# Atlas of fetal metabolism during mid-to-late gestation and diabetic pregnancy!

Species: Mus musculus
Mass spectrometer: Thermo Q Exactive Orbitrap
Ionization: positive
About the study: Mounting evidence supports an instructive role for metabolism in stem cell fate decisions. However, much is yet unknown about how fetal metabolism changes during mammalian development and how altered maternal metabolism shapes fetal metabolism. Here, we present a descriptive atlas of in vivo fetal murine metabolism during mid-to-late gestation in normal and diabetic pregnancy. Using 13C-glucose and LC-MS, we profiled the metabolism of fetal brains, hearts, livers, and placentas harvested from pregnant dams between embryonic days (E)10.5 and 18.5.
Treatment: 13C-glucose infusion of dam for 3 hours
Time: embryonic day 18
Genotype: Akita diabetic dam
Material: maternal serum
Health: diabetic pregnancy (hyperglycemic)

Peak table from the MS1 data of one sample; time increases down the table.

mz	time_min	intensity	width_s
186.911	21.70	4.0e3	25
690.793	21.70	3.7e3	53
113.096	21.70	3.6e3	21
212.174	21.75	4.1e4	28
256.983	21.75	1.1e4	282
200.932	21.75	1.1e4	178
275.956	21.75	7.2e3	279
189.178	21.75	5.4e3	88
187.107	21.75	4.7e3	66
199.013	21.75	4.6e3	158
238.179	21.75	4.2e3	39
200.172	21.75	4.1e3	42
154.086	21.75	3.7e3	28
174.013	21.81	1.1e4	239
437.895	21.81	7.4e3	272
235.977	21.81	7.0e3	282
81.017	21.81	6.4e3	328
225.122	21.81	4.5e3	31
212.012	21.87	4.3e4	86
378.899	21.87	3.0e4	292
212.103	21.87	2.7e4	291
129.091	21.87	7.7e3	335
96.024	21.87	4.9e3	122
171.120	21.87	4.3e3	46
122.006	21.92	1.6e4	289
352.970	21.92	1.1e4	238
359.919	21.92	5.9e3	247
415.913	21.92	5.7e3	147
300.200	21.92	4.7e3	73
288.195	21.92	4.3e3	45
460.860	21.92	3.7e3	28
216.047	21.99	1.7e4	282
185.092	21.99	3.8e3	52
121.019	22.05	2.7e4	271
200.950	22.05	5.7e3	272
252.990	22.05	5.1e3	133
178.956	22.05	5.0e3	130
156.945	22.05	3.8e3	38
273.959	22.10	9.8e4	289
195.982	22.10	5.0e4	296
212.060	22.10	4.8e4	149
173.016	22.10	4.6e4	253
178.968	22.10	2.0e4	286
95.040	22.10	1.6e4	210
118.006	22.10	7.2e3	293
191.027	22.10	6.8e3	150
271.089	22.10	6.8e3	144
164.024	22.10	6.0e3	112
332.052	22.10	5.4e3	112
466.926	22.10	4.9e3	38
193.143	22.10	4.2e3	49
141.065	22.10	4.0e3	35
251.977	22.16	3.6e4	284
373.944	22.16	2.2e4	277
212.115	22.16	1.1e4	24
274.958	22.16	1.1e4	285
210.061	22.16	6.9e3	290
229.154	22.16	6.1e3	311
308.998	22.16	5.9e3	235
215.102	22.16	5.6e3	297
275.992	22.16	4.2e3	38
131.106	22.16	3.7e3	34
196.966	22.22	1.7e4	300
282.924	22.22	9.7e3	275
212.111	22.22	7.9e3	304
166.064	22.22	5.6e3	193
222.914	22.22	4.8e3	118
217.081	22.22	4.3e3	31
212.178	22.27	3.8e4	41
156.002	22.27	1.8e4	254
161.050	22.27	4.7e3	56
116.107	22.27	4.4e3	76
119.085	22.27	4.1e3	24
162.045	22.33	1.0e4	282
353.934	22.33	6.4e3	214
101.060	22.33	4.1e3	55
206.102	22.33	4.0e3	76
239.013	22.33	3.7e3	17
346.981	22.39	5.7e4	252
195.977	22.39	2.1e4	178
471.882	22.39	7.5e3	242
260.942	22.39	7.5e3	233
138.070	22.39	6.8e3	275
355.945	22.39	6.3e3	233
334.960	22.39	5.6e3	235
445.054	22.39	5.5e3	189
295.966	22.39	4.2e3	52
212.053	22.45	1.1e4	45
145.049	22.45	5.5e3	235
201.112	22.45	5.4e3	311
403.936	22.45	4.6e3	66
145.085	22.45	4.1e3	38
269.004	22.50	2.8e4	239
183.137	22.50	4.8e3	315
166.046	22.56	2.1e4	282
143.070	22.56	5.6e3	293
164.066	22.62	3.5e4	307
198.097	22.62	2.2e4	274
141.051	22.62	1.5e4	300
224.075	22.62	4.9e3	86
120.972	22.67	1.5e4	300
182.028	22.67	8.3e3	160
123.040	22.73	2.6e4	314
275.090	22.73	7.9e3	203
178.992	22.73	5.5e3	86
342.169	22.73	5.3e3	325
256.058	22.79	5.8e4	44
135.066	22.79	2.8e4	195
212.033	22.79	1.9e4	302
166.974	22.79	1.5e4	313
130.050	22.79	1.4e4	262
296.050	22.79	1.4e4	31
340.040	22.79	9.1e3	31
274.056	22.79	8.0e3	210
272.032	22.79	6.7e3	27
244.932	22.79	6.6e3	27
452.879	22.84	2.5e4	256
545.997	22.84	1.6e4	128
311.944	22.84	1.5e4	263
126.055	22.84	9.4e3	330
400.243	22.90	2.3e5	17
383.216	22.90	1.0e5	17
406.221	22.90	5.0e4	17
212.128	22.90	4.8e4	78
423.247	22.90	3.6e4	20
293.221	22.90	3.5e4	13
212.086	22.90	3.3e4	355
370.232	22.90	2.8e4	17
394.351	22.90	2.7e4	13
262.237	22.90	2.7e4	17
316.283	22.90	2.6e4	13
318.938	22.90	2.6e4	20
353.206	22.90	2.4e4	20
438.377	22.90	1.8e4	17
212.074	22.90	1.7e4	30
212.081	22.90	1.6e4	82
287.221	22.90	1.4e4	20
283.262	22.90	1.3e4	13
335.156	22.90	1.1e4	40
212.137	22.90	1.1e4	34
445.163	22.90	1.0e4	37
111.117	22.90	8.8e3	54
279.158	22.95	3.9e5	14
290.268	22.95	2.7e5	14
278.211	22.95	2.6e5	14
432.237	22.95	2.5e5	14
149.023	22.95	2.0e5	17
415.210	22.95	1.5e5	14
295.237	22.95	1.3e5	14
296.257	22.95	1.2e5	14
117.070	22.95	1.2e5	17
272.257	22.95	8.7e4	14
258.242	22.95	8.0e4	14
205.085	22.95	7.9e4	17
330.169	22.95	7.4e4	17
304.247	22.95	7.4e4	17
332.278	22.95	7.2e4	14
327.007	22.95	6.7e4	17
329.004	22.95	6.2e4	17
288.252	22.95	5.9e4	14
222.148	22.95	5.7e4	14
318.299	22.95	5.7e4	14
244.226	22.95	5.7e4	14
223.096	22.95	5.5e4	17
267.206	22.95	5.4e4	14
315.252	22.95	5.0e4	14
212.014	22.95	4.9e4	89
200.164	22.95	4.3e4	17
405.198	22.95	4.2e4	17
330.216	22.95	4.2e4	17
300.289	22.95	4.0e4	13
212.164	22.95	3.8e4	20
339.263	22.95	3.7e4	14
258.206	22.95	3.6e4	14
122.081	22.95	3.6e4	366
297.159	22.95	3.4e4	14
177.054	22.95	3.2e4	17
212.105	22.95	3.2e4	359
251.175	22.95	3.2e4	13
216.195	22.95	3.1e4	14
313.982	22.95	3.1e4	20
310.200	22.95	3.1e4	14
246.196	22.95	3.0e4	14
166.086	22.95	2.8e4	17
396.914	22.95	2.8e4	66
299.305	22.95	2.7e4	23
214.179	22.95	2.7e4	17
432.884	22.95	2.6e4	14
261.159	22.95	2.6e4	14
177.127	22.95	2.5e4	10
256.226	22.95	2.5e4	13
211.169	22.95	2.5e4	17
400.886	22.95	2.4e4	62
215.093	22.95	2.4e4	345
201.159	22.95	2.4e4	17
257.221	22.95	2.4e4	13
226.179	22.95	2.3e4	20
234.185	22.95	2.2e4	13
227.200	22.95	2.2e4	14
331.001	22.95	2.2e4	14
